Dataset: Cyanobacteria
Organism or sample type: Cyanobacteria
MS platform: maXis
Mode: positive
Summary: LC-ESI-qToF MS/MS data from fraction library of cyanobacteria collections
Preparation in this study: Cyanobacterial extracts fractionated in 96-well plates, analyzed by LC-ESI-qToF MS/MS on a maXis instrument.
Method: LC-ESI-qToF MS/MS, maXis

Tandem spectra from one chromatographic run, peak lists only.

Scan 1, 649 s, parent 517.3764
95.0883  6
108.0517  5
177.0816  5
226.9558  5
239.0877  13
268.1357  6
327.2910  5
331.2637  5
385.2396  5
442.2952  7
477.3108  7
515.2794  8
515.4001  6
517.3830  100

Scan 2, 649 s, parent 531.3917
164.0457  14
226.9515  100
256.9683  16
279.1964  14
284.8265  14
318.7987  17
362.9219  21
430.9106  17
450.5475  14
463.0964  18
467.3033  15
529.3197  30
529.4135  29
529.8036  17

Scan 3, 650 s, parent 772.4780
158.9630  37
226.9508  78
362.9280  34
456.8387  19
476.4386  21
498.9059  30
566.8892  45
634.8824  39
702.8620  31
754.7472  18
759.3362  18
770.5234  23
770.8427  19
772.4863  100

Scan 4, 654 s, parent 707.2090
193.1079  48
226.9505  83
430.9142  73
490.3138  63
498.9070  51
517.3304  66
539.3571  49
566.8821  70
575.4108  66
692.4686  47
703.3843  51
704.7972  100
705.3481  47
705.4758  89

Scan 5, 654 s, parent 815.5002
197.1223  44
226.9506  100
317.0845  41
455.3056  64
456.1496  37
562.8577  38
612.9234  45
639.0604  38
665.4461  78
780.0086  40
780.5213  38
784.7629  42
813.4686  38
813.5303  69

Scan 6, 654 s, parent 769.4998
158.9647  49
226.9507  100
294.9402  21
362.9229  32
430.9196  70
498.9002  40
566.8823  44
634.8747  37
702.8549  27
704.4086  19
732.7404  24
766.5447  20
767.5343  22
769.5109  24

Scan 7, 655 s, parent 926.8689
186.1222  4
226.9490  6
456.8257  7
494.5651  100
495.5675  28
496.5724  8
724.4962  4
922.0134  14
923.0041  26
924.0054  4

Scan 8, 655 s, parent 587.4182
226.9492  7
295.1429  6
308.2581  7
335.2188  23
336.2218  6
372.9890  5
455.3051  8
459.3019  7
566.5610  5
573.3986  6
584.4367  5
585.4561  7
585.5815  5
587.4269  100

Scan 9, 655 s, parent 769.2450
197.9699  24
226.9522  100
294.9396  31
295.1907  24
347.2124  24
362.9232  67
430.9140  44
438.5084  25
494.5677  24
634.8745  48
701.3850  40
754.7507  23
766.5170  29
767.5207  36

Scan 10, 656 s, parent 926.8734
226.9481  7
430.9097  5
494.5644  100
495.5680  21
496.5730  12
922.0092  6
923.0124  17
924.0092  4

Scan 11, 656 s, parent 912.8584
122.1134  8
158.9630  11
200.9533  8
226.9513  13
270.3138  7
301.1776  8
315.1064  7
480.5513  16
494.5673  100
495.5684  24
496.5679  15
847.4856  9
910.6379  7
911.2626  7

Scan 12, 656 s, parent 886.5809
226.9510  34
241.1965  10
362.9290  16
373.2505  10
430.9163  13
455.3121  100
456.3171  46
494.5628  30
495.5633  20
583.8862  11
812.5874  10
818.5385  11
866.9402  10
884.7757  10
